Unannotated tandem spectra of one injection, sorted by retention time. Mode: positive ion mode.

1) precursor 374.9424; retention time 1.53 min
[123.0417, 14%]|[138.9660, 4%]|[216.9506, 100%]|[230.8964, 10%]|[256.9649, 43%]|[312.8874, 14%]|[332.9292, 3%]

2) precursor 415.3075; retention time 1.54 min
[76.0376, 75%]|[114.0928, 22%]|[125.1263, 45%]|[199.1491, 36%]|[209.1324, 98%]|[217.1879, 25%]|[227.1441, 24%]|[230.1963, 53%]|[295.2325, 31%]|[340.2696, 92%]|[341.2775, 100%]|[345.2253, 90%]

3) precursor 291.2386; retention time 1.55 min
[85.0285, 100%]|[86.0312, 2%]|[127.1128, 6%]|[147.1174, 1%]|[148.1238, 3%]|[218.9444, 1%]|[229.1418, 15%]|[230.1469, 4%]|[291.2358, 70%]

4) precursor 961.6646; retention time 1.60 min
[492.3213, 91%]|[493.3252, 10%]|[881.1632, 4%]|[881.6379, 9%]|[941.1588, 4%]|[961.6581, 100%]

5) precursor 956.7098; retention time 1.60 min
[341.2783, 12%]|[415.3021, 9%]|[416.3086, 11%]|[417.3121, 6%]|[434.3179, 40%]|[435.3222, 8%]|[452.3295, 42%]|[453.3420, 8%]|[470.3407, 100%]|[471.3409, 1%]|[487.3667, 5%]|[488.3010, 5%]|[922.5740, 2%]|[934.8795, 4%]|[939.6768, 45%]|[940.6671, 5%]

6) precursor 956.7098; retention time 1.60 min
[416.3048, 9%]|[434.3205, 27%]|[452.3325, 8%]|[470.3395, 49%]|[471.3407, 8%]|[939.6747, 100%]|[940.6739, 10%]|[944.2590, 2%]

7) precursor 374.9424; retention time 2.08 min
[153.0917, 5%]|[216.9494, 100%]|[229.1029, 14%]|[254.9496, 15%]|[297.9151, 13%]|[315.1587, 8%]|[334.9295, 13%]|[357.9738, 26%]|[374.9372, 27%]

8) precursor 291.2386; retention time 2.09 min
[64.9758, 9%]|[85.0275, 51%]|[111.0400, 7%]|[137.0970, 5%]|[155.1030, 2%]|[195.0986, 22%]|[229.1420, 35%]|[231.1307, 9%]|[232.9188, 11%]|[291.2354, 100%]

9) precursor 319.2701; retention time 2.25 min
[62.9805, 3%]|[85.0279, 100%]|[216.9510, 15%]|[256.9566, 14%]

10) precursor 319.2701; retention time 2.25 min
[85.0290, 100%]|[99.0441, 14%]|[173.1507, 5%]|[175.1494, 7%]|[258.1769, 25%]|[260.9100, 8%]

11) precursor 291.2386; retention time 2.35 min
[85.0280, 100%]|[123.0791, 9%]|[123.1171, 4%]|[229.1398, 11%]|[291.2354, 46%]

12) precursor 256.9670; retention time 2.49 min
[98.9749, 100%]|[98.9965, 9%]|[173.1312, 5%]|[196.8721, 4%]|[197.0968, 10%]|[214.7962, 5%]|[240.0967, 5%]|[256.9648, 31%]

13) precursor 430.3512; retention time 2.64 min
[62.9811, 5%]|[86.1041, 6%]|[99.0425, 5%]|[107.0882, 8%]|[144.0882, 5%]|[148.1176, 5%]|[149.1310, 5%]|[152.1504, 4%]|[165.1577, 5%]|[181.0825, 4%]|[258.2260, 6%]|[271.1989, 6%]|[340.2636, 5%]|[341.2762, 5%]|[358.2822, 28%]|[359.2870, 100%]|[360.2933, 14%]|[377.2923, 5%]

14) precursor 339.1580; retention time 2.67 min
[62.9812, 90%]|[107.0853, 9%]|[109.0993, 14%]|[249.1472, 7%]|[256.9651, 14%]|[279.2312, 13%]|[281.1013, 43%]|[284.1108, 3%]|[339.1533, 100%]

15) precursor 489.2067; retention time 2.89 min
[135.1143, 53%]|[149.0589, 24%]|[207.1005, 24%]|[262.1645, 37%]|[360.2061, 26%]|[401.9893, 33%]|[453.2247, 100%]|[454.2300, 18%]

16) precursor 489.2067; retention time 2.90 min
[113.0669, 5%]|[304.2346, 4%]|[389.2246, 6%]|[397.0716, 8%]|[429.1625, 3%]|[453.2288, 25%]|[454.4461, 1%]|[489.2011, 100%]

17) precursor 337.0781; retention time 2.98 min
[95.0856, 4%]|[97.0664, 14%]|[171.1227, 7%]|[221.2267, 6%]|[263.1633, 9%]|[279.1921, 17%]|[337.0750, 100%]

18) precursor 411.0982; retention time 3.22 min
[62.9839, 5%]|[103.0127, 9%]|[109.1039, 11%]|[121.1037, 10%]|[123.0426, 31%]|[135.1129, 14%]|[177.0786, 15%]|[179.1428, 9%]|[193.0812, 16%]|[411.0942, 100%]

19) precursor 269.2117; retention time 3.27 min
[85.0641, 3%]|[93.0674, 3%]|[104.9923, 31%]|[115.0563, 2%]|[156.0915, 8%]|[161.0968, 2%]|[185.0944, 5%]|[186.9913, 3%]|[223.1015, 2%]|[251.1823, 4%]|[269.2080, 100%]

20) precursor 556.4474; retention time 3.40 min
[87.0457, 10%]|[89.0608, 100%]|[114.0561, 8%]|[133.0860, 32%]|[134.0893, 10%]|[177.1120, 8%]|[203.1264, 13%]|[221.1365, 12%]|[223.0621, 8%]|[281.0530, 11%]|[282.0514, 7%]|[354.2135, 6%]|[355.0685, 17%]|[356.0692, 12%]|[371.2297, 28%]|[389.3194, 5%]|[429.0819, 7%]|[556.4455, 6%]

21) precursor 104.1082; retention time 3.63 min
[60.0806, 50%]|[104.1068, 100%]

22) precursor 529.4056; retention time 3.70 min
[71.0480, 1%]|[71.0844, 3%]|[72.0806, 1%]|[87.0436, 3%]|[89.0588, 2%]|[97.1023, 1%]|[104.1072, 63%]|[124.9992, 12%]|[125.0493, 3%]|[133.0851, 2%]|[134.0897, 2%]|[184.0736, 100%]|[201.1464, 1%]|[258.1079, 6%]|[371.2308, 1%]|[511.3926, 7%]|[512.3910, 2%]|[529.3986, 28%]

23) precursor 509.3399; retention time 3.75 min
[69.0702, 2%]|[73.0456, 2%]|[73.0634, 2%]|[81.0711, 2%]|[86.0968, 3%]|[120.9663, 4%]|[145.9989, 9%]|[149.0946, 1%]|[195.0031, 4%]|[209.1141, 1%]|[343.1283, 1%]|[346.3311, 11%]|[386.3254, 2%]|[448.2810, 23%]|[449.2828, 3%]|[466.2911, 100%]|[467.2949, 12%]|[509.3345, 15%]

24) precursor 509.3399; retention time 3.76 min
[104.1072, 2%]|[120.9657, 1%]|[176.9892, 1%]|[195.0042, 1%]|[255.2293, 1%]|[282.1731, 1%]|[345.9882, 2%]|[346.3317, 5%]|[448.2824, 18%]|[466.2911, 56%]|[467.2959, 9%]|[491.3237, 1%]|[499.1970, 1%]|[509.3340, 100%]

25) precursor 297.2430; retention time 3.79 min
[69.0698, 35%]|[93.0706, 10%]|[175.1494, 20%]|[223.1284, 17%]|[251.0883, 15%]|[265.0203, 19%]|[281.0482, 39%]|[297.2409, 100%]

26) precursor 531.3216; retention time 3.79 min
[62.9797, 3%]|[86.0967, 5%]|[86.1071, 1%]|[104.1067, 3%]|[123.0423, 3%]|[167.9799, 36%]|[176.9899, 5%]|[184.0715, 7%]|[470.1810, 3%]|[470.2632, 100%]|[471.2658, 22%]|[473.2613, 8%]|[531.3146, 48%]

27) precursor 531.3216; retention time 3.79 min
[104.1058, 3%]|[167.2006, 1%]|[185.0857, 1%]|[304.9680, 1%]|[470.2623, 23%]|[471.2639, 5%]|[472.6528, 1%]|[473.2583, 2%]|[474.2332, 3%]|[513.3878, 1%]|[531.3150, 100%]

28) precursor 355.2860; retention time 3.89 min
[81.0693, 18%]|[137.1316, 100%]|[337.2554, 32%]

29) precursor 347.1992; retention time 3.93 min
[81.0707, 19%]|[173.0184, 5%]|[182.9531, 8%]|[231.9674, 13%]|[347.1963, 100%]

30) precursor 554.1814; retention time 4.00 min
[73.0469, 25%]|[147.0647, 2%]|[207.0331, 11%]|[223.0638, 53%]|[224.0638, 3%]|[265.0189, 1%]|[266.9994, 20%]|[267.9982, 2%]|[281.0512, 29%]|[282.0513, 3%]|[297.0828, 3%]|[339.0363, 1%]|[341.0193, 6%]|[355.0702, 100%]|[356.0706, 14%]|[371.1007, 15%]|[372.1014, 3%]|[429.0883, 2%]

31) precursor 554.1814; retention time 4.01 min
[73.0472, 3%]|[207.0337, 4%]|[223.0637, 40%]|[224.0655, 2%]|[266.9993, 7%]|[267.9995, 1%]|[281.0507, 15%]|[282.0515, 2%]|[297.0816, 9%]|[341.0162, 3%]|[355.0699, 66%]|[356.0701, 11%]|[371.1014, 100%]|[372.1018, 14%]|[429.0863, 2%]|[445.1192, 2%]|[503.1065, 2%]

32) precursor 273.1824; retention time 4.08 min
[185.1322, 6%]|[228.2301, 13%]|[231.0804, 20%]|[273.1786, 100%]

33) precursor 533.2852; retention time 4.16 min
[95.0475, 6%]|[197.0798, 7%]|[211.0939, 3%]|[284.3316, 10%]|[311.1433, 6%]|[327.1433, 1%]|[362.1545, 11%]|[453.2210, 5%]|[511.8516, 8%]|[533.2814, 100%]

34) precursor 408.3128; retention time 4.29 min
[81.0184, 100%]|[94.0264, 43%]|[108.0417, 6%]|[150.0866, 11%]|[164.1035, 23%]|[178.1206, 19%]|[192.1396, 9%]|[206.1466, 3%]|[220.1736, 3%]|[250.1778, 76%]|[251.1770, 6%]|[263.2097, 4%]|[266.1704, 12%]|[278.2130, 3%]|[347.3098, 4%]|[373.2796, 3%]

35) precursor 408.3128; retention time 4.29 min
[81.0184, 68%]|[82.0123, 7%]|[94.0269, 15%]|[136.0731, 7%]|[150.0897, 7%]|[164.1020, 8%]|[178.1185, 13%]|[192.1341, 16%]|[195.1227, 7%]|[206.1505, 13%]|[220.1651, 9%]|[221.1746, 38%]|[248.1635, 8%]|[250.1782, 100%]|[251.1785, 16%]|[266.1711, 44%]|[362.3013, 15%]|[406.2897, 7%]

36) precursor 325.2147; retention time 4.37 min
[64.9764, 2%]|[67.0563, 2%]|[88.0743, 7%]|[111.0622, 4%]|[143.0233, 3%]|[265.1440, 2%]|[325.2117, 100%]

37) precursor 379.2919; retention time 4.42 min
[88.9230, 26%]|[89.0593, 100%]|[133.0867, 79%]|[196.1246, 41%]|[255.1749, 29%]|[286.2795, 54%]

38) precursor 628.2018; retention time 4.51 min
[73.0468, 12%]|[147.0642, 2%]|[149.0448, 3%]|[207.0310, 5%]|[223.0633, 25%]|[224.0653, 3%]|[266.9988, 18%]|[281.0511, 19%]|[297.0817, 5%]|[341.0176, 14%]|[342.0182, 2%]|[355.0699, 100%]|[356.0699, 12%]|[371.1008, 23%]|[372.1012, 3%]|[429.0883, 12%]|[430.0886, 2%]|[445.1185, 2%]

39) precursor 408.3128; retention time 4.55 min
[81.0185, 100%]|[94.0228, 10%]|[108.0412, 6%]|[122.0552, 15%]|[136.0682, 6%]|[164.1047, 14%]|[178.1172, 5%]|[192.1336, 13%]|[195.1204, 4%]|[206.1507, 4%]|[220.1663, 5%]|[221.1744, 48%]|[222.1801, 14%]|[249.1620, 4%]|[250.1770, 100%]|[251.1795, 8%]|[266.1712, 16%]|[362.3004, 10%]

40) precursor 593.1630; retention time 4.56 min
[201.0740, 16%]|[281.0486, 19%]|[355.0671, 100%]|[356.0742, 17%]|[372.0981, 11%]|[415.0336, 47%]|[510.9054, 21%]|[511.2946, 11%]|[577.1328, 15%]

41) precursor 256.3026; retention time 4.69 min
[183.0629, 20%]|[256.2992, 100%]

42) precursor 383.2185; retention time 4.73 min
[104.9920, 14%]|[301.2112, 100%]|[302.2123, 8%]|[335.1833, 2%]

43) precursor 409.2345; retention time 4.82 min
[94.0251, 13%]|[104.9923, 33%]|[113.0597, 9%]|[128.9539, 6%]|[150.0920, 5%]|[169.0979, 5%]|[203.1799, 11%]|[227.0870, 7%]|[249.1039, 5%]|[303.1501, 9%]|[327.2267, 100%]|[327.8989, 3%]|[328.2213, 4%]|[328.3179, 4%]

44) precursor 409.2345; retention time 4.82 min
[97.0639, 7%]|[135.0815, 18%]|[195.1238, 5%]|[267.1679, 4%]|[279.1630, 7%]|[327.2267, 100%]|[328.2281, 20%]|[363.2854, 5%]

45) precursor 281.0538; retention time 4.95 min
[73.0460, 67%]|[79.0539, 10%]|[119.0868, 7%]|[191.0013, 10%]|[207.0320, 2%]|[248.9877, 100%]|[249.9878, 13%]|[250.0050, 5%]|[265.0194, 65%]|[266.0218, 11%]|[281.0511, 72%]

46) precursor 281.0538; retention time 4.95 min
[73.0485, 4%]|[80.9452, 2%]|[109.1009, 6%]|[223.0904, 2%]|[248.9839, 7%]|[265.0205, 14%]|[281.0510, 100%]

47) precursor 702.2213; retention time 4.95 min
[73.0470, 15%]|[147.0643, 4%]|[149.0439, 3%]|[207.0320, 4%]|[221.0858, 3%]|[223.0635, 28%]|[266.9995, 12%]|[281.0509, 33%]|[297.0826, 10%]|[341.0181, 33%]|[342.0168, 5%]|[355.0703, 100%]|[356.0706, 13%]|[371.1012, 34%]|[372.1018, 6%]|[429.0890, 38%]|[430.0893, 7%]|[445.1201, 10%]

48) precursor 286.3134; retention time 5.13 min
[69.0685, 10%]|[286.3096, 100%]

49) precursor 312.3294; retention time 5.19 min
[165.0871, 3%]|[252.1586, 2%]|[295.1135, 2%]|[312.3265, 100%]

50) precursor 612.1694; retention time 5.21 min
[73.0481, 10%]|[89.0557, 4%]|[150.0456, 9%]|[207.0277, 5%]|[221.0826, 4%]|[223.0626, 52%]|[267.0021, 8%]|[281.0229, 3%]|[281.0510, 100%]|[282.0522, 18%]|[297.0817, 3%]|[355.0690, 78%]|[356.0719, 14%]|[357.1563, 4%]|[371.0965, 4%]|[400.9892, 11%]|[476.0009, 4%]|[489.0466, 9%]

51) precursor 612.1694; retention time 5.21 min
[73.0456, 5%]|[100.1106, 4%]|[105.0278, 9%]|[149.0425, 4%]|[204.0957, 9%]|[223.0615, 13%]|[281.0517, 100%]|[282.0544, 18%]|[283.0451, 3%]|[297.0821, 42%]|[355.0706, 89%]|[356.0673, 11%]|[371.0983, 40%]|[372.0967, 10%]|[385.1847, 2%]|[415.0432, 7%]|[489.0549, 5%]|[505.0856, 23%]

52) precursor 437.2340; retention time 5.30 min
[83.0497, 17%]|[89.0577, 8%]|[131.1047, 5%]|[213.0939, 15%]|[230.9851, 7%]|[239.1465, 12%]|[304.1621, 12%]|[378.2173, 6%]|[396.1912, 3%]|[437.2283, 100%]

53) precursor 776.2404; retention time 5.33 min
[73.0471, 9%]|[147.0641, 5%]|[207.0320, 3%]|[221.0842, 4%]|[223.0630, 24%]|[266.9980, 9%]|[281.0511, 43%]|[297.0809, 12%]|[341.0173, 29%]|[355.0696, 100%]|[356.0703, 9%]|[371.1014, 61%]|[372.1028, 6%]|[415.0371, 6%]|[429.0883, 41%]|[430.0892, 6%]|[445.1197, 19%]|[503.1077, 12%]

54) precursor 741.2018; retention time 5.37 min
[230.9576, 16%]|[281.0508, 100%]|[295.1039, 2%]|[341.0155, 7%]|[355.0682, 11%]|[415.0409, 23%]|[429.0889, 23%]|[430.0838, 5%]|[492.1693, 9%]|[503.1060, 58%]|[504.1047, 17%]|[517.1132, 6%]|[655.2568, 5%]

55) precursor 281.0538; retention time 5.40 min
[67.0560, 4%]|[265.0236, 12%]|[281.0510, 100%]

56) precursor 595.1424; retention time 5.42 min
[73.0454, 11%]|[129.0914, 6%]|[181.0880, 3%]|[207.0291, 17%]|[208.0295, 2%]|[221.0864, 2%]|[223.0642, 38%]|[267.0065, 3%]|[281.0512, 100%]|[282.0547, 8%]|[282.1214, 2%]|[297.0804, 3%]|[341.0175, 4%]|[355.0689, 48%]|[356.0736, 9%]|[363.2505, 8%]|[455.1419, 5%]|[577.4784, 3%]

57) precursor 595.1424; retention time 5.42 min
[98.0696, 13%]|[191.0016, 8%]|[204.7876, 4%]|[221.0787, 11%]|[223.0627, 19%]|[264.0929, 2%]|[281.0507, 100%]|[281.7474, 2%]|[282.0543, 15%]|[297.0816, 35%]|[355.0708, 74%]|[356.0681, 20%]|[357.0649, 2%]|[371.1031, 23%]|[429.0848, 9%]|[503.1072, 5%]|[513.2809, 16%]

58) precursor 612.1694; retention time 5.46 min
[73.0470, 5%]|[147.0656, 2%]|[207.0332, 9%]|[221.0839, 1%]|[223.0635, 44%]|[224.0644, 3%]|[266.9989, 5%]|[281.0511, 100%]|[282.0521, 7%]|[297.0834, 11%]|[355.0702, 66%]|[356.0699, 9%]|[371.0997, 2%]|[400.9833, 4%]|[489.0493, 1%]

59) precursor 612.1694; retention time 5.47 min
[207.0338, 6%]|[223.0635, 33%]|[224.0661, 3%]|[281.0511, 100%]|[282.0512, 5%]|[297.0826, 83%]|[298.0832, 11%]|[299.0614, 3%]|[355.0700, 88%]|[356.0694, 15%]|[371.1010, 20%]|[372.1031, 3%]|[431.0619, 1%]|[489.0553, 5%]|[490.0515, 2%]|[505.0868, 4%]|[595.1354, 3%]|[612.1635, 2%]

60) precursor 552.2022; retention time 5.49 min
[73.0463, 42%]|[147.0616, 4%]|[164.0923, 3%]|[207.0325, 7%]|[221.0838, 13%]|[223.0639, 21%]|[224.0640, 3%]|[266.9984, 25%]|[267.9973, 4%]|[281.0505, 40%]|[282.0506, 5%]|[297.0807, 4%]|[341.0179, 19%]|[342.0183, 5%]|[355.0700, 100%]|[356.0709, 20%]|[371.1004, 6%]|[429.0866, 8%]

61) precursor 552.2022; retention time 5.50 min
[73.0466, 12%]|[109.0997, 3%]|[207.0342, 2%]|[221.0846, 27%]|[223.0623, 16%]|[224.0664, 6%]|[266.9986, 8%]|[281.0504, 23%]|[295.1013, 3%]|[297.0826, 11%]|[341.0159, 13%]|[355.0690, 100%]|[356.0688, 24%]|[371.1010, 94%]|[372.1005, 14%]|[429.0884, 35%]|[430.0889, 3%]|[445.1212, 22%]

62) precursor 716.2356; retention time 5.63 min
[73.0464, 20%]|[134.0887, 8%]|[164.0605, 8%]|[165.1637, 9%]|[203.0917, 7%]|[207.0344, 8%]|[221.0848, 21%]|[223.0627, 9%]|[237.0797, 48%]|[266.9988, 10%]|[281.0514, 31%]|[297.0807, 8%]|[341.0173, 46%]|[355.0702, 100%]|[356.0710, 9%]|[371.1028, 19%]|[429.0874, 82%]|[430.0927, 18%]

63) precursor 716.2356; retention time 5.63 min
[135.0811, 5%]|[221.0860, 11%]|[237.0788, 25%]|[270.3119, 6%]|[281.0511, 13%]|[296.1131, 5%]|[297.0820, 7%]|[355.0706, 55%]|[356.0736, 5%]|[371.1005, 68%]|[372.1000, 8%]|[429.0891, 100%]|[430.0899, 8%]|[445.1193, 39%]|[446.1152, 8%]|[503.1091, 9%]|[681.1876, 8%]|[716.2270, 9%]

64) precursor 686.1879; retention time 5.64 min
[73.0479, 17%]|[178.1628, 10%]|[207.0313, 9%]|[221.0857, 6%]|[223.0624, 17%]|[266.9986, 13%]|[281.0499, 47%]|[282.0536, 9%]|[283.0249, 8%]|[297.0792, 7%]|[341.0172, 16%]|[355.0707, 100%]|[356.0731, 30%]|[371.0989, 25%]|[372.1026, 7%]|[400.9813, 12%]|[429.0858, 17%]|[489.0598, 8%]

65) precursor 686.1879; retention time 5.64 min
[71.0860, 6%]|[144.0194, 6%]|[223.0618, 10%]|[281.0491, 24%]|[297.0840, 12%]|[355.0701, 100%]|[357.0523, 4%]|[371.1001, 63%]|[372.1029, 29%]|[394.9640, 4%]|[429.0881, 8%]|[430.0846, 5%]|[445.1174, 9%]|[489.0550, 8%]|[501.8078, 7%]|[563.0748, 8%]|[579.1074, 26%]|[686.1874, 5%]

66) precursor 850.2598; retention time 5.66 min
[73.0475, 4%]|[147.0654, 4%]|[221.0844, 6%]|[223.0628, 15%]|[266.9979, 3%]|[281.0507, 21%]|[282.0490, 4%]|[297.0812, 8%]|[341.0168, 15%]|[342.0201, 3%]|[355.0695, 100%]|[356.0706, 11%]|[371.1010, 58%]|[372.1016, 8%]|[429.0881, 32%]|[430.0893, 5%]|[445.1199, 22%]|[503.1068, 6%]

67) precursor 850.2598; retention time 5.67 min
[221.0848, 4%]|[223.0639, 14%]|[281.0505, 19%]|[297.0815, 14%]|[341.0173, 5%]|[355.0695, 85%]|[356.0705, 11%]|[371.1013, 100%]|[372.1010, 9%]|[429.0882, 29%]|[445.1191, 47%]|[446.1218, 5%]|[503.1067, 18%]|[519.1373, 6%]|[577.1246, 5%]|[815.2113, 13%]|[816.2123, 3%]|[850.2481, 27%]

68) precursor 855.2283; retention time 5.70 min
[73.0465, 16%]|[184.0727, 100%]|[185.0743, 29%]|[270.9907, 10%]|[284.0473, 17%]|[343.0183, 16%]|[355.0705, 32%]|[356.0724, 16%]|[357.0677, 41%]|[358.0695, 33%]|[359.0666, 16%]|[372.1032, 35%]|[373.0992, 17%]|[374.0994, 20%]|[375.0984, 13%]|[431.0882, 28%]|[432.0852, 24%]|[447.1122, 18%]

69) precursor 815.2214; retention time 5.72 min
[132.9875, 13%]|[147.0686, 9%]|[221.0841, 59%]|[223.0643, 9%]|[266.9956, 17%]|[281.0513, 65%]|[282.0490, 7%]|[295.1037, 32%]|[327.1854, 7%]|[355.0673, 100%]|[356.0701, 22%]|[400.9872, 8%]|[415.0292, 15%]|[416.0369, 10%]|[429.0836, 14%]|[503.1013, 22%]|[551.3277, 7%]|[567.1358, 12%]

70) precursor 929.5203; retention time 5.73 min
[286.9899, 12%]|[431.0834, 5%]|[646.8884, 5%]|[652.5674, 2%]|[682.9556, 4%]|[854.5605, 7%]|[929.5084, 100%]

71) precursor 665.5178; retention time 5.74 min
[161.0998, 11%]|[246.9527, 5%]|[325.2067, 7%]|[327.1433, 3%]|[527.8881, 4%]|[553.3376, 7%]|[665.5121, 100%]

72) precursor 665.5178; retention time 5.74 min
[257.1899, 7%]|[385.2739, 6%]|[409.2274, 7%]|[593.3500, 6%]|[605.1205, 6%]|[605.1752, 7%]|[607.4068, 2%]|[607.4961, 6%]|[608.3901, 11%]|[609.3931, 4%]|[629.4188, 7%]|[633.1408, 10%]|[665.5104, 100%]

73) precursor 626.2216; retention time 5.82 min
[67.0535, 3%]|[81.0696, 3%]|[131.0861, 2%]|[147.0646, 6%]|[207.0324, 10%]|[221.0841, 4%]|[223.0630, 26%]|[224.0645, 5%]|[266.9991, 15%]|[281.0500, 40%]|[297.0833, 9%]|[341.0182, 24%]|[355.0701, 100%]|[356.0692, 15%]|[371.1024, 11%]|[372.0989, 3%]|[429.0889, 20%]|[547.2161, 3%]

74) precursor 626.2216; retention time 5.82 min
[223.0629, 18%]|[266.9963, 7%]|[281.0504, 14%]|[295.1003, 3%]|[297.0822, 14%]|[341.0190, 6%]|[341.3049, 6%]|[342.3095, 5%]|[355.0701, 77%]|[356.0712, 6%]|[371.1012, 100%]|[372.1025, 12%]|[429.0889, 28%]|[430.0894, 6%]|[445.1195, 42%]|[446.1223, 4%]|[503.1077, 5%]|[519.1387, 12%]

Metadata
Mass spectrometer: 6560 Q-TOF LC/MS
Study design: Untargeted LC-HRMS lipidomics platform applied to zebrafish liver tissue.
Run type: pooled QC
Project: Lipidomics of zebrafish liver tissues
